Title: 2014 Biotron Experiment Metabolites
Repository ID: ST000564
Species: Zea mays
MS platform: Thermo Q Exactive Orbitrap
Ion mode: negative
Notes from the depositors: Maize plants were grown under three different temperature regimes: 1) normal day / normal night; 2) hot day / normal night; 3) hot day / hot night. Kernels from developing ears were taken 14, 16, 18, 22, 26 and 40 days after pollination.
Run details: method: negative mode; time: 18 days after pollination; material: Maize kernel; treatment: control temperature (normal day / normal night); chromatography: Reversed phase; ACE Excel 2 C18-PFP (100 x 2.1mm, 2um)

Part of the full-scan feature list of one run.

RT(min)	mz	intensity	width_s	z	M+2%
0.07	120.0204	4.0e5	2	-	-
0.07	124.0267	3.9e5	3	-	-
0.07	110.0359	3.8e5	2	-	-
0.07	122.0475	3.7e5	1	-	-
0.07	121.0520	3.7e5	1	-	-
0.07	146.0474	3.6e5	1	-	-
0.07	151.0264	3.6e5	2	-	-
0.07	163.0374	3.4e5	1	-	-
0.07	122.0362	3.2e5	2	-	-
0.07	116.0255	2.9e5	3	-	-
0.07	126.0312	2.9e5	2	-	-
0.07	156.0318	2.7e5	1	-	-
0.07	134.0362	2.6e5	1	-	-
0.07	148.0265	2.6e5	2	-	-
0.07	139.0262	2.6e5	2	-	-
0.07	133.0522	2.5e5	2	-	-
0.07	158.0474	2.5e5	1	-	-
0.07	110.0472	2.4e5	2	-	-
0.07	97.0041	2.4e5	2	-	-
0.07	124.0155	2.3e5	2	-	-
0.07	133.0159	2.3e5	2	-	-
0.07	141.0196	2.2e5	7	1	-
0.07	137.0469	2.1e5	2	-	-
0.07	159.0314	2.1e5	1	-	-
0.07	149.0468	2.0e5	1	-	-
0.07	123.0429	2.0e5	2	-	-
0.07	145.0520	1.8e5	2	-	-
0.07	153.0530	1.8e5	1	-	-
0.07	109.9997	1.7e5	2	-	-
0.07	130.0410	1.6e5	2	-	-
0.07	138.0309	1.4e5	1	-	-
0.07	186.0532	1.2e5	2	-	-
0.07	119.0250	1.1e5	7	-	-
0.07	99.0197	1.0e5	1	-	-
0.07	150.0309	9.1e4	2	-	-
0.07	148.0628	8.6e4	1	-	-
0.07	157.0519	8.2e4	2	-	-
0.07	146.0361	7.3e4	2	-	-
0.07	113.0356	6.7e4	6	-	-
0.07	148.0152	4.9e4	7	-	-
0.08	109.0406	3.6e5	1	-	-
0.08	164.8359	3.5e5	1	-	-
0.08	124.0517	1.6e5	1	-	-
0.08	95.0248	1.6e5	2	-	-
0.08	82.0405	1.4e5	1	-	-
0.08	148.0516	1.2e5	2	-	-
0.08	125.0356	8.0e4	3	-	-
0.08	163.0619	6.0e4	3	-	-
0.08	172.0628	6.0e4	1	-	-
0.08	87.0195	5.5e4	5	-	-
0.08	97.0405	5.4e4	2	-	-
0.08	159.0676	5.1e4	1	-	-
0.08	152.0466	4.9e4	6	-	-
0.08	154.0259	4.1e4	2	-	-
0.08	201.0406	3.9e4	2	-	-
0.08	182.9883	3.4e5	1	-	-
0.08	134.8651	3.1e5	1	-	-
0.08	172.8677	2.6e5	2	-	-
0.08	238.9317	1.8e5	1	-	-
0.08	109.9859	1.6e5	1	-	-
0.08	123.9021	1.1e5	2	-	-
0.08	128.8781	1.0e5	2	-	-
0.08	136.8630	9.6e4	2	-	-
0.08	128.9596	7.5e4	1	-	-
0.08	162.9823	7.1e4	35	-	-
0.08	72.0084	4.1e4	3	-	-
0.08	164.0465	4.0e4	4	-	-
0.09	177.8999	3.5e5	1	-	-
0.09	182.8965	3.4e5	2	-	-
0.09	185.9333	3.2e5	1	-	-
0.09	99.9489	2.6e5	1	-	-
0.09	240.9109	2.3e5	1	-	-
0.09	133.9103	2.3e5	2	-	-
0.09	141.9436	2.2e5	1	-	-
0.09	138.9068	1.9e5	2	-	-
0.09	196.8940	1.8e5	2	-	-
0.09	181.9294	1.6e5	1	-	-
0.09	194.9239	1.6e5	1	-	-
0.09	248.8866	1.2e5	2	-	-
0.09	147.9391	1.2e5	1	-	-
0.09	186.9324	1.0e5	1	-	-
0.09	179.8968	9.9e4	2	-	-
0.09	191.9286	8.3e4	1	-	-
0.09	316.8745	7.8e4	2	-	-
0.09	384.8618	5.2e4	2	-	-
0.09	101.0241	3.4e5	3	-	-
0.09	125.0244	3.3e5	3	-	-
0.09	209.0662	2.7e5	2	-	-
0.09	231.9312	2.1e5	4	-	-
0.09	121.0042	2.1e5	7	-	-
0.09	109.0294	1.6e5	2	-	-
0.09	124.0039	1.5e5	6	-	-
0.09	115.0400	1.2e5	5	-	-
0.09	121.0295	1.2e5	7	-	-
0.09	143.0350	1.0e5	5	-	-
0.09	129.0558	9.0e4	3	-	-
0.09	148.0399	8.0e4	4	-	-
0.09	128.0354	7.9e4	12	-	-
0.09	310.8567	5.0e4	1	-	-
0.09	195.9364	3.5e4	2	-	-
0.10	85.0037	3.1e5	13	-	-
0.10	111.0199	3.0e5	9	-	-
0.10	114.0196	2.6e5	7	-	-
0.10	96.9597	1.8e5	12	-	-
0.10	111.0086	8.3e4	15	-	-
0.10	126.0196	7.1e4	17	-	-
0.10	299.9186	5.0e4	5	-	-
0.10	139.0400	4.5e4	5	-	-
0.10	131.0714	4.3e4	4	-	-
0.10	139.0035	4.1e4	18	-	-
0.11	112.0039	1.6e5	20	-	-
0.11	137.0355	8.6e4	9	-	-
0.11	135.0199	7.0e4	16	-	-
0.11	129.9757	6.1e4	33	-	-
0.11	123.0087	1.1e5	19	-	-
0.11	122.0247	6.4e4	23	-	-
0.11	118.0298	6.3e4	10	-	-
0.11	140.0352	4.7e4	15	-	-
0.11	142.9466	3.4e4	33	-	-
0.11	153.0304	3.3e4	9	-	-
0.12	110.0245	9.9e4	31	-	-
0.12	103.0398	9.6e4	7	-	-
0.12	96.0087	9.3e4	20	-	-
0.12	112.0402	9.1e4	18	-	-
0.12	117.0556	7.0e4	5	-	-
0.12	113.9807	6.2e4	6	-	-
0.12	83.0245	3.4e5	17	1	-
0.12	84.0085	5.5e4	7	-	-
0.12	103.0033	4.4e4	13	-	-
0.12	93.0283	4.2e4	7	-	-
0.13	102.0194	3.8e4	23	-	-
0.13	138.0196	3.8e4	10	-	-
0.14	166.9240	1.1e5	32	-	-
0.14	127.9989	5.6e4	15	-	-
0.14	243.9468	4.8e4	32	-	-
0.14	164.9272	3.2e5	32	-	-
0.14	127.0148	3.0e5	33	-	-
0.14	99.0083	1.4e5	31	-	-
0.14	175.9593	1.3e5	33	-	-
0.14	130.0144	7.7e4	9	-	-
0.14	162.0486	4.7e4	10	-	-
0.14	101.0071	3.5e4	10	-	-
0.15	72.9924	1.5e5	23	-	-
0.15	115.0148	8.0e4	35	-	-
0.15	139.0148	5.9e4	24	-	-
0.15	155.9913	4.5e4	9	-	-
0.15	129.0194	4.2e4	35	-	-
0.16	98.0243	1.7e5	37	-	-
0.16	98.9751	5.6e4	5	-	-
0.17	232.9142	9.8e4	32	-	-
0.17	188.9074	6.6e4	32	-	-
0.17	300.9021	6.0e4	32	-	-
0.17	101.9749	3.8e4	31	-	-
0.18	234.9118	4.0e4	32	-	-
0.18	162.9082	3.3e4	32	-	-
0.18	112.9822	4.6e4	6	-	-
0.19	115.9907	5.9e4	9	-	-
0.19	186.0016	5.6e4	23	-	-
0.22	118.0143	1.3e5	31	-	-
0.25	103.0146	1.1e5	29	-	-
0.27	232.9445	1.4e5	32	-	-
0.27	171.9410	7.2e4	33	-	-
0.28	146.9610	2.2e5	33	-	-
0.28	176.9600	4.8e4	33	-	-
0.29	112.9722	3.8e4	8	-	-
0.30	226.9272	9.5e4	32	-	-
0.30	178.9488	8.1e4	33	-	-
0.30	208.9166	4.3e4	32	-	-
0.30	310.9303	3.5e5	32	-	-
0.31	118.9925	4.0e4	7	-	-
0.33	199.9356	8.5e4	34	-	-
0.33	170.9442	5.4e4	32	-	-
0.34	75.0081	1.2e5	26	-	-
0.34	204.9017	4.9e4	32	-	-
0.35	254.9263	1.1e5	32	-	-
0.35	249.9637	3.7e4	32	-	-
0.35	128.9472	5.0e4	33	-	-
0.35	328.8934	4.8e4	32	-	-
0.37	220.9235	3.4e4	29	-	-
0.37	304.9138	1.1e5	32	-	-
0.37	172.9403	7.8e4	32	-	-
0.37	111.0085	4.6e4	8	-	-
0.37	260.8731	4.6e4	32	-	-
0.38	196.9408	1.3e5	34	-	-
0.38	232.9023	7.6e4	32	-	-
0.38	128.9805	5.9e4	30	-	-
0.40	118.9925	3.7e4	20	-	-
0.40	201.9682	6.0e4	29	-	-
0.41	198.9177	6.5e4	33	-	-
0.41	322.9130	4.3e4	32	-	-
0.41	312.9420	2.1e5	29	1	-
0.41	178.9576	8.3e4	29	-	-
0.42	146.9466	9.5e4	31	-	-
0.43	256.9004	4.3e4	31	-	-
0.43	112.9723	4.0e4	7	-	-
0.44	199.9400	3.6e4	32	-	-
0.45	284.9171	4.3e4	22	-	-
0.46	173.9369	4.8e4	34	-	-
0.46	186.9294	3.9e4	32	-	-
0.46	201.9322	3.8e4	34	-	-
0.47	200.9329	9.3e4	34	-	-
0.47	334.9107	1.3e5	33	-	-
0.48	113.9887	1.8e5	34	-	-
0.50	452.9228	3.9e4	32	-	-
0.50	240.9282	1.6e5	29	-	-
0.50	262.9354	8.9e4	29	-	-
0.50	208.9466	8.1e4	27	-	-
0.51	218.9458	1.8e5	29	-	-
0.51	164.9474	6.9e4	33	-	-
0.51	112.9822	5.5e4	25	-	-
0.51	174.9339	5.0e4	33	-	-
0.51	170.9415	2.3e5	35	-	-
0.51	378.9174	1.7e5	32	-	-
0.51	188.9124	1.4e5	31	-	-
0.51	372.9013	5.5e4	32	-	-
0.51	418.9021	4.4e4	29	-	-
0.53	316.9476	2.6e5	33	-	-
0.53	306.9257	1.2e5	29	-	-
0.53	152.9585	8.3e4	28	-	-
0.53	248.9091	7.2e4	32	-	-
0.53	318.8294	5.1e4	34	-	-
0.53	344.8794	3.5e4	29	-	-
0.54	186.9647	5.2e4	29	-	-
0.54	286.9333	3.5e4	23	-	-
0.54	384.9348	9.7e4	32	-	-
0.54	242.9057	3.4e4	29	-	-
0.57	446.9060	6.2e4	32	-	-
0.57	222.9196	5.4e4	32	-	-
0.57	88.9784	3.5e4	28	-	-
0.57	272.8897	3.3e4	32	-	-
0.57	266.9232	8.6e4	36	-	-
0.58	376.9016	4.9e4	28	-	-
0.59	246.9448	1.8e5	27	-	-
0.59	96.9597	1.7e5	22	-	-
0.59	224.9627	1.2e5	27	-	-
0.59	248.9183	1.1e5	33	-	-
0.59	228.9597	9.9e4	26	-	-
0.59	424.9192	6.3e4	28	-	-
0.59	170.9214	6.0e4	29	-	-
0.59	150.9628	4.5e4	29	-	-
0.59	176.9358	2.5e5	34	-	-
0.59	84.9902	1.4e5	32	-	-
0.59	133.0142	4.6e4	28	-	-
0.59	322.8978	3.3e4	16	-	-
0.60	308.9151	9.1e4	28	-	-
0.60	118.9985	7.2e4	33	-	-
0.60	189.8889	4.1e4	19	-	-
0.60	238.8916	1.5e5	34	-	-
0.60	197.9398	1.3e5	34	-	-
0.60	196.9204	1.2e5	29	-	-
0.61	402.8982	4.1e4	32	-	-
0.62	220.9390	1.3e5	32	-	-
0.62	154.9465	6.8e4	34	-	-
0.63	402.9257	4.9e4	2	-	-
0.63	330.9238	4.1e4	4	-	-
0.63	278.9081	3.6e4	4	-	-
0.63	170.8705	1.1e5	3	-	-
0.63	268.9533	1.1e5	3	-	-
0.63	162.8390	8.8e4	3	-	-
0.63	284.9241	8.2e4	3	-	-
0.63	172.8675	7.0e4	3	-	-
0.63	126.8810	6.6e4	3	-	-
0.63	300.9192	5.9e4	3	-	-
0.63	360.9245	4.7e4	4	-	-
0.63	128.8781	3.6e4	3	-	-
0.64	362.9405	2.4e5	4	1	15
0.64	292.9374	1.4e5	3	1	-
0.64	232.9317	1.4e5	3	-	-
0.64	218.9342	9.9e4	4	-	-
0.64	160.8417	9.5e4	2	-	-
0.64	268.9400	7.6e4	4	-	-
0.64	312.9301	6.3e4	4	-	-
0.64	336.9414	4.8e4	3	-	-
0.64	178.8651	2.4e5	4	-	-
0.64	174.8288	1.6e5	2	-	-
0.64	382.9347	1.0e5	4	-	-
0.64	278.9366	7.2e4	3	-	-
0.64	222.9343	7.0e4	4	-	-
0.65	227.9661	3.6e5	5	1	-
0.65	180.8619	3.4e5	4	1	31
0.65	210.9497	2.8e5	4	1	14
0.65	120.9547	7.3e4	4	-	-
0.65	192.9392	6.3e4	4	-	-
0.65	176.8261	6.0e4	2	-	-
0.65	159.0298	4.6e4	6	-	-
0.65	244.9108	4.0e4	3	-	-
0.65	352.9105	3.9e4	3	-	-
0.65	232.9224	3.8e4	3	-	-
0.66	224.9502	3.9e5	4	1	14
0.66	200.9525	3.7e5	4	-	-
0.66	134.8753	2.9e5	4	-	-
0.66	314.9466	1.6e5	3	1	-
0.66	164.9443	9.4e4	4	-	-
0.66	406.9180	6.7e4	3	1	-
0.66	380.9039	5.4e4	3	-	-
0.66	164.9347	5.4e4	3	-	-
0.66	146.9342	3.8e4	3	-	-
0.66	152.9442	3.7e4	4	-	-
0.66	315.9335	3.7e4	2	-	-
0.66	338.9299	2.1e5	3	1	30
0.66	312.9170	1.5e5	3	1	22
0.66	458.9035	7.8e4	2	1	-
0.66	236.9313	5.9e4	3	-	-
0.66	336.9153	5.7e4	3	-	-
0.66	202.9501	5.7e4	3	-	-
0.66	289.9489	5.5e4	2	-	-
0.66	380.9384	5.3e4	3	-	-
0.66	346.9114	5.1e4	3	-	-
0.66	240.9597	5.1e4	3	-	-
0.66	496.9162	4.7e4	3	-	-
0.66	400.9012	3.8e4	3	-	-
0.67	454.9266	3.3e5	2	-	-
0.67	426.9318	2.5e5	2	-	-
0.67	322.9404	2.2e5	3	1	37
0.67	360.9398	2.2e5	2	-	-
0.67	428.9282	2.1e5	2	1	40
0.67	384.9237	2.0e5	2	1	-
0.67	157.9636	1.8e5	4	-	-
0.67	455.9268	1.7e5	2	-	-
0.67	522.9141	1.5e5	2	1	43
0.67	540.9123	1.5e5	2	-	-
0.67	427.9322	1.2e5	2	-	-
0.67	312.9510	1.1e5	3	1	-
0.67	418.8890	9.5e4	2	1	38
0.67	452.9109	8.9e4	2	1	47
0.67	286.9171	8.8e4	3	-	-
0.67	358.9234	7.9e4	2	-	-
0.67	382.9083	6.1e4	2	-	-
0.67	376.9093	5.8e4	2	-	-
0.67	294.8797	5.2e4	4	-	-
0.67	352.8959	4.9e4	3	-	-
0.67	173.9259	4.8e4	4	-	-
0.67	608.8990	4.5e4	2	-	-
0.67	654.8923	4.0e4	1	-	-
0.67	610.8966	4.0e4	2	-	-
0.67	278.9151	3.9e4	2	-	-
0.67	430.8781	3.7e4	1	-	-
0.67	450.8951	3.4e4	2	-	-
0.67	131.9843	3.6e5	3	1	-
0.67	402.9151	2.8e5	2	1	35
0.67	500.9189	2.2e5	2	-	-
0.67	248.9564	2.1e5	3	-	-
0.67	474.9208	1.9e5	2	1	74
0.67	472.9252	1.9e5	2	-	-
0.67	542.9104	1.7e5	2	1	43
0.67	278.9246	1.6e5	2	1	25
0.67	456.9249	1.4e5	2	1	-
0.67	314.9337	1.4e5	2	-	-
0.67	502.9181	1.4e5	2	-	-
0.67	501.9199	1.3e5	2	-	-
0.67	473.9259	1.2e5	2	-	-
0.67	358.9443	1.2e5	2	-	-
0.67	541.9129	9.7e4	2	-	-
0.67	361.9412	9.5e4	2	-	-
0.67	390.9317	8.5e4	3	-	-
0.67	234.9349	8.0e4	3	-	-
0.67	516.8961	7.7e4	1	1	-
0.67	426.8827	6.9e4	2	-	-
0.67	128.9681	6.2e4	3	-	-
0.67	359.9446	6.0e4	2	-	-
0.67	590.9016	5.5e4	2	-	-
0.67	202.9683	5.4e4	4	-	-
0.67	380.9261	5.4e4	2	-	-
0.67	378.9062	5.4e4	2	-	-
0.67	428.8800	5.3e4	2	-	-
0.67	588.9036	5.0e4	1	-	-
0.67	201.9529	4.5e4	4	-	-
0.67	70.9980	4.3e4	3	-	-
0.67	586.9051	4.2e4	1	-	-
0.67	196.9071	4.2e4	3	-	-
0.67	175.9686	3.7e4	3	-	-
0.67	392.9054	3.6e4	2	-	-
0.67	354.8918	3.4e4	3	-	-
0.67	122.9521	3.4e4	3	-	-
0.68	304.9083	3.1e5	4	1	15
0.68	136.8720	3.1e5	4	-	-
0.68	276.9535	2.6e5	3	-	-
0.68	312.9027	2.3e5	2	-	-
0.68	304.8707	1.9e5	2	1	-
0.68	314.9004	1.7e5	2	1	60
0.68	302.8736	1.5e5	2	-	-
0.68	284.9080	1.4e5	2	-	-
0.68	274.8791	1.1e5	2	-	-
0.68	276.8760	1.0e5	2	-	-
0.68	149.9504	9.1e4	4	-	-
0.68	102.9884	8.3e4	4	-	-
0.68	276.9133	8.0e4	4	-	-
0.68	140.8680	7.2e4	3	-	-
0.68	278.8740	6.9e4	2	-	-
0.68	558.8840	6.6e4	1	-	-
0.68	155.9791	4.7e4	4	-	-
0.68	144.9040	3.9e5	1	-	-
0.68	259.0779	3.0e5	2	1	13
0.68	154.9328	2.8e5	3	-	-
0.68	146.9010	2.8e5	1	-	-
0.68	188.8939	2.5e5	1	-	-
0.68	150.9826	2.5e5	1	-	-
0.68	190.8906	2.0e5	1	-	-
0.68	470.9020	1.8e5	2	-	-
0.68	373.0588	1.4e5	2	-	-
